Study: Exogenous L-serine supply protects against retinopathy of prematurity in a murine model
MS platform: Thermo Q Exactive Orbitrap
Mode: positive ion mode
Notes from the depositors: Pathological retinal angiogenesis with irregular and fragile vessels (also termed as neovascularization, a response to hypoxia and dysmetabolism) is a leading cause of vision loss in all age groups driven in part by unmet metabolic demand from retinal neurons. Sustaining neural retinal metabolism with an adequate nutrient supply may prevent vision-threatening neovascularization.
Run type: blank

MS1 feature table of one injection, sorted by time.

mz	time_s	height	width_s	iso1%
135.1013	1448	7.2e3	314	-
225.1954	1448	6.3e3	76	-
322.8466	1448	6.0e3	44	-
221.8366	1448	5.9e3	102	-
242.1047	1448	5.6e3	57	-
191.0728	1449	6.3e3	98	-
243.2061	1449	5.6e3	29	-
399.3460	1449	5.5e3	28	-
251.0313	1450	8.9e3	175	-
184.0600	1450	6.8e3	137	-
144.9508	1452	1.9e4	30	-
74.0856	1452	1.1e4	41	-
146.9483	1452	8.5e3	29	-
293.0624	1452	8.0e3	141	-
169.1331	1452	7.0e3	223	-
290.0851	1452	6.4e3	14	-
157.0281	1452	5.9e3	58	-
290.8669	1453	1.0e4	90	-
144.1017	1454	1.7e4	36	-
321.9119	1456	5.5e3	23	-
236.9085	1457	6.5e3	23	-
266.0739	1457	6.3e3	21	-
314.2682	1457	5.6e3	21	-
69.0341	1459	7.1e3	198	-
311.2612	1460	6.1e3	25	-
95.0607	1460	5.9e3	69	-
223.0270	1461	1.5e4	19	-
219.8985	1461	6.9e3	121	-
97.0400	1461	6.5e3	87	-
202.9620	1461	6.5e3	11	-
112.9799	1463	2.8e4	14	-
186.9473	1463	7.2e3	21	-
226.9983	1464	8.1e3	15	-
224.9439	1465	8.6e3	17	-
213.0759	1467	1.3e4	18	-
145.0136	1468	2.0e4	30	-
74.1085	1468	1.1e4	61	-
110.0602	1468	6.3e3	48	-
105.9536	1470	3.4e4	17	-
188.1752	1475	6.8e3	98	-
212.1639	1475	5.5e3	83	-
84.6620	1477	6.5e3	72	-
181.1178	1477	6.1e3	32	-
114.0550	1478	7.6e3	386	-
74.1088	1481	9.4e3	15	-
112.0952	1481	6.8e3	33	-
316.2838	1482	7.1e3	198	-
238.9627	1482	6.8e3	253	-
306.8512	1482	6.6e3	94	-
252.9964	1482	5.7e3	22	-
171.0993	1483	6.7e3	182	-
150.0546	1483	6.0e3	29	-
280.9278	1483	5.7e3	12	-
97.0651	1485	6.9e3	142	-
399.3459	1485	6.0e3	25	-
78.9848	1485	5.7e3	50	-
341.0144	1485	5.7e3	10	-
290.8834	1485	5.6e3	28	-
302.8805	1485	5.5e3	11	-
132.0474	1486	6.2e3	37	-
105.9536	1488	3.2e4	10	-
90.0554	1488	6.1e3	111	-
130.0497	1488	5.7e3	46	-
279.2310	1490	6.4e3	7	-
251.1762	1492	6.0e3	15	-
319.0081	1492	5.7e3	26	-
236.8976	1493	5.6e3	36	-
137.0456	1493	5.6e3	17	-
138.0547	1494	6.6e3	129	-
115.0867	1494	5.9e3	18	-
378.8614	1494	5.7e3	14	-
299.0191	1494	5.6e3	39	-
249.0238	1496	7.6e3	125	-
163.0750	1496	6.3e3	57	-
109.0762	1496	5.6e3	17	-
304.2474	1497	7.7e3	116	-
315.9196	1497	6.5e3	109	-
126.0661	1497	6.2e3	116	-
382.8757	1497	6.1e3	12	-
233.0625	1497	5.8e3	26	-
81.0704	1499	6.8e3	102	-
304.9353	1499	6.1e3	38	-
164.1278	1500	6.3e3	21	-
122.0713	1501	6.0e3	92	-
124.1120	1503	5.9e3	16	-
174.0382	1503	5.7e3	27	-
284.8696	1504	1.4e4	284	-
83.0496	1504	6.9e3	165	-
191.0729	1504	5.5e3	29	-
73.0654	1507	7.2e3	105	-
122.0078	1507	6.9e3	14	-
400.8865	1507	6.1e3	33	-
399.3460	1507	6.0e3	40	-
75.0558	1508	5.6e3	25	-
224.0479	1510	6.3e3	50	-
311.2613	1510	6.3e3	56	-
236.9086	1510	5.7e3	14	-
402.8979	1510	5.6e3	66	-
258.9749	1511	5.8e3	34	-
123.0804	1512	6.0e3	18	-
105.9536	1514	3.4e4	82	-
164.0664	1514	5.8e3	54	-
84.6621	1515	6.6e3	71	-
78.9848	1515	6.2e3	10	-
200.1275	1515	6.1e3	23	-
122.0077	1518	7.1e3	7	-
98.0604	1519	6.9e3	8	-
377.9408	1521	6.9e3	22	-
142.0860	1521	5.8e3	43	-
279.1007	1522	5.5e3	58	-
158.1172	1523	6.4e3	91	-
115.0867	1525	6.5e3	11	-
120.0808	1525	6.0e3	26	-
97.0400	1527	6.5e3	38	-
88.4565	1527	5.6e3	44	-
243.2060	1527	5.5e3	93	-
242.1047	1529	7.1e3	62	-
135.1013	1529	6.7e3	62	-
122.0080	1529	6.5e3	8	-
132.0473	1529	6.1e3	42	-
156.1492	1529	5.9e3	23	-
145.0137	1530	1.9e4	18	-
225.1954	1530	5.8e3	34	-
198.1847	1531	5.9e3	21	-
174.0382	1531	5.7e3	30	-
110.0602	1533	7.2e3	29	-
382.8758	1533	5.9e3	49	-
195.0871	1534	6.4e3	144	-
276.9475	1534	6.1e3	30	-
75.0558	1536	6.0e3	23	-
279.9019	1537	8.3e3	323	-
107.0857	1537	5.6e3	21	-
78.3559	1538	7.1e3	147	-
188.1752	1538	5.7e3	51	-
400.8863	1540	5.8e3	21	-
213.1261	1541	7.5e3	95	-
184.0600	1541	7.1e3	266	-
276.1070	1541	7.0e3	157	-
304.9354	1544	6.6e3	11	-
290.0850	1544	5.8e3	21	-
380.8571	1545	7.4e3	34	-
259.1896	1545	6.6e3	84	-
94.0655	1545	6.4e3	167	-
122.0077	1545	6.3e3	18	-
137.1070	1545	5.7e3	19	-
198.1482	1545	5.6e3	14	-
139.0499	1547	7.0e3	144	-
172.1691	1547	5.8e3	56	-
164.0664	1547	5.7e3	23	-
85.0401	1548	7.4e3	25	-
290.8669	1548	6.5e3	44	-
111.0805	1548	6.3e3	18	-
140.0209	1549	5.8e3	54	-
234.9006	1551	8.0e3	69	-
353.9042	1551	6.6e3	78	-
252.9964	1551	6.5e3	62	-
175.0572	1551	5.8e3	30	-
293.1154	1551	5.8e3	29	-
74.0856	1552	1.1e4	28	-
146.9482	1552	7.9e3	10	-
169.1331	1552	7.7e3	174	-
153.0906	1552	6.4e3	63	-
144.9507	1553	1.8e4	22	-
101.9845	1555	5.7e3	8	-
75.0558	1555	5.6e3	21	-
134.1173	1556	7.0e3	18	-
78.3555	1556	6.6e3	12	-
138.0547	1556	6.3e3	73	-
211.1047	1556	6.2e3	22	-
221.8384	1556	6.1e3	125	-
122.0077	1558	6.1e3	10	-
340.8648	1558	6.0e3	16	-
83.0496	1559	7.4e3	56	-
212.9615	1559	5.7e3	19	-
239.9967	1560	9.3e3	81	-
420.3179	1560	7.7e3	380	-
213.1261	1560	7.5e3	30	-
206.0242	1560	7.2e3	43	-
122.0078	1560	6.7e3	8	-
276.9475	1560	6.1e3	26	-
359.2391	1560	5.7e3	15	-
145.0134	1562	2.0e4	29	-
97.0651	1562	7.4e3	73	-
374.8522	1562	6.6e3	10	-
212.1638	1562	5.6e3	52	-
118.0319	1563	7.1e3	130	-
115.0867	1563	6.0e3	81	-
203.1384	1563	5.9e3	17	-
382.8758	1564	7.1e3	113	-
234.9097	1566	5.7e3	23	-
233.0625	1566	5.6e3	21	-
192.1589	1567	5.9e3	62	-
258.9459	1567	5.5e3	38	-
274.9094	1567	5.5e3	28	-
176.9689	1569	6.1e3	27	-
120.0808	1569	5.5e3	48	-
138.0911	1570	6.2e3	60	-
213.0727	1571	7.7e3	155	-
278.9090	1571	5.7e3	11	-
163.0749	1573	6.7e3	73	-
225.1955	1573	6.3e3	41	-
112.0951	1573	5.6e3	74	-
105.9537	1574	3.0e4	84	-
135.1013	1574	6.6e3	78	-
189.1592	1574	6.0e3	45	-
84.6632	1576	6.2e3	7	-
165.1131	1577	7.5e3	25	-
226.0910	1577	6.7e3	75	-
110.0602	1577	5.5e3	36	-
78.3561	1578	6.9e3	82	-
78.9847	1578	6.3e3	95	-
314.2680	1578	5.8e3	49	-
132.0473	1581	6.0e3	17	-
212.9615	1581	5.5e3	34	-
84.6630	1582	6.2e3	23	-
73.0653	1582	6.0e3	81	-
156.1015	1584	6.1e3	40	-
322.8468	1584	5.8e3	12	-
317.9775	1585	6.6e3	44	-
338.9220	1585	5.7e3	53	-
122.0078	1586	8.0e3	32	-
83.0860	1586	6.6e3	49	-
74.1084	1588	1.3e4	65	-
231.0537	1588	7.4e3	49	-
315.9197	1588	6.7e3	27	-
100.0396	1588	5.9e3	19	-
164.1359	1589	6.8e3	92	-
153.0907	1589	5.8e3	14	-
374.8520	1589	5.5e3	78	-
382.3152	1591	7.6e3	58	-
252.9964	1591	7.1e3	82	-
304.9354	1591	6.7e3	71	-
200.0044	1591	6.3e3	40	-
279.1007	1591	5.8e3	26	-
74.1087	1592	1.2e4	8	-
356.2898	1592	1.0e4	170	-
184.1804	1592	5.6e3	11	-
368.8820	1593	7.5e3	126	-
265.0338	1593	6.8e3	121	-
134.1173	1593	6.2e3	26	-
290.8670	1593	5.9e3	67	-
79.0422	1593	5.8e3	58	-
145.0140	1595	1.6e4	8	-
180.1590	1595	5.6e3	8	-
331.0629	1595	5.6e3	8	-
74.0853	1597	1.3e4	14	-
400.8864	1597	6.4e3	77	-
144.9501	1599	1.8e4	27	-
258.9749	1600	5.8e3	25	-
160.9010	1600	5.7e3	26	-
259.1897	1603	6.0e3	60	-
276.9475	1603	5.6e3	35	-
165.1131	1604	7.4e3	41	-
194.1534	1604	6.8e3	147	-
341.0142	1608	6.3e3	121	-
122.0074	1611	7.5e3	15	-
288.2021	1612	7.0e3	188	-
164.0664	1612	5.9e3	43	-
172.1691	1614	6.0e3	171	-
251.0314	1614	5.8e3	90	-
225.1954	1614	5.7e3	12	-
145.0136	1615	1.7e4	16	-
85.0401	1615	7.0e3	63	-
122.0078	1615	6.5e3	14	-
247.9710	1615	5.7e3	37	-
154.1335	1617	6.7e3	106	-
314.2681	1617	6.6e3	10	-
267.1080	1618	5.5e3	43	-
139.0574	1622	6.0e3	12	-
78.3558	1625	6.1e3	75	-
286.0409	1626	6.9e3	111	-
153.0906	1626	6.3e3	28	-
174.1596	1626	5.9e3	7	-
144.9502	1627	1.7e4	22	-
324.1462	1627	6.0e3	7	-
394.9550	1629	6.0e3	29	-
122.0713	1629	6.0e3	19	-
145.0142	1632	1.4e4	15	-
74.1088	1632	9.4e3	15	-
122.0079	1633	8.3e3	48	-
288.2021	1633	7.2e3	28	-
98.0604	1633	5.6e3	30	-
200.0043	1634	5.7e3	18	-
154.1334	1636	6.2e3	19	-
189.1592	1636	5.7e3	62	-
107.0857	1636	5.6e3	23	-
244.1900	1638	7.8e3	207	-
316.2837	1638	5.9e3	147	-
174.1596	1638	5.6e3	12	-
121.0471	1640	6.0e3	128	-
74.1085	1643	1.3e4	42	-
172.0420	1643	7.2e3	133	-
139.0611	1643	5.9e3	21	-
174.0382	1643	5.9e3	92	-
152.0815	1643	5.9e3	22	-
324.8448	1644	7.3e3	140	-
126.0661	1644	6.1e3	73	-
213.1261	1645	6.1e3	62	-
129.0544	1645	5.6e3	52	-
140.0209	1647	6.0e3	22	-
130.0497	1648	7.0e3	69	-
315.9196	1648	6.0e3	43	-
72.0450	1649	5.9e3	49	-
331.0630	1649	5.6e3	12	-
415.9254	1652	7.0e3	129	-
276.1069	1652	5.7e3	55	-
317.9774	1654	8.4e3	110	-
84.6623	1655	6.4e3	97	-
121.0471	1656	6.8e3	78	-
175.0572	1659	7.1e3	84	-
203.1384	1659	5.9e3	44	-
153.0906	1659	5.8e3	57	-
144.9501	1662	1.6e4	15	-
209.9898	1662	5.8e3	26	-
75.0558	1663	6.4e3	36	-
83.0496	1663	6.0e3	55	-
433.3303	1665	7.7e3	260	-
173.1280	1665	6.2e3	41	-
347.1440	1665	5.9e3	25	-
120.0808	1666	7.5e3	196	-
164.1278	1666	5.6e3	26	-
105.9537	1667	2.8e4	57	-
145.0143	1667	1.2e4	18	-
74.1088	1667	9.7e3	23	-
89.9404	1667	7.0e3	139	-
73.0653	1667	6.8e3	122	-
181.1217	1669	5.6e3	11	-
126.0661	1670	6.5e3	30	-
240.0710	1670	6.5e3	32	-
179.1061	1671	5.5e3	30	-
147.0124	1673	6.6e3	78	-
172.0420	1673	6.0e3	15	-
140.0209	1673	5.8e3	8	-
74.0857	1676	8.7e3	23	-
185.1168	1677	8.0e3	60	-
374.8520	1677	6.9e3	114	-
268.8924	1678	6.6e3	85	-
90.0554	1680	6.2e3	41	-
83.0860	1680	5.7e3	19	-
98.0603	1681	6.1e3	37	-
98.9950	1681	5.8e3	10	-
156.1015	1681	5.7e3	47	-
152.0815	1681	5.6e3	45	-
314.2680	1682	6.0e3	22	-
226.0910	1682	5.9e3	36	-
221.8403	1684	5.9e3	85	-
293.1153	1685	5.9e3	51	-
353.9352	1685	5.6e3	34	-
122.0079	1686	6.6e3	30	-
262.0765	1686	6.4e3	19	-
167.0252	1686	6.2e3	19	-
400.8864	1688	6.8e3	119	-
382.3153	1689	7.0e3	141	-
134.1173	1689	5.9e3	18	-
138.0547	1692	6.2e3	92	-
474.8925	1692	6.2e3	78	-
212.9616	1692	5.5e3	7	-
139.0499	1693	7.1e3	94	-
122.0713	1693	6.2e3	64	-
85.0401	1693	5.7e3	22	-
164.9201	1695	5.6e3	53	-
218.8949	1695	5.5e3	18	-
259.1896	1696	6.4e3	90	-
78.3565	1699	6.1e3	10	-
190.1262	1699	5.5e3	66	-
107.0857	1701	5.8e3	18	-
262.0765	1703	6.5e3	10	-
311.2613	1703	6.2e3	156	-
101.9845	1704	5.9e3	79	-
95.0495	1704	5.7e3	71	-
126.0661	1706	6.4e3	90	-
276.1069	1706	6.0e3	41	-
74.0857	1708	7.7e3	8	-
314.2680	1708	6.1e3	78	-
399.3459	1710	6.0e3	112	-
313.9822	1710	5.8e3	21	-
359.2392	1710	5.5e3	51	-
84.6622	1711	6.5e3	66	-
187.1436	1712	6.5e3	155	-
181.1177	1714	7.4e3	15	-
130.0497	1714	6.2e3	55	-
90.0554	1714	5.9e3	31	-
296.0447	1714	5.9e3	36	-
150.0546	1714	5.6e3	14	-
118.0319	1715	6.4e3	51	-
144.9503	1717	1.5e4	26	-
139.9876	1717	5.5e3	12	-
82.0143	1718	6.4e3	25	-
122.0078	1718	6.3e3	46	-
95.0607	1721	6.7e3	223	-
163.0749	1722	6.7e3	63	-
324.1463	1722	6.6e3	104	-
123.0804	1723	6.2e3	19	-
212.1639	1723	6.0e3	52	-
134.0810	1723	5.8e3	21	-
97.0400	1725	7.5e3	199	-
279.9018	1725	6.8e3	75	-
110.0602	1725	6.2e3	115	-
140.1067	1725	6.1e3	53	-
192.0136	1725	5.6e3	31	-
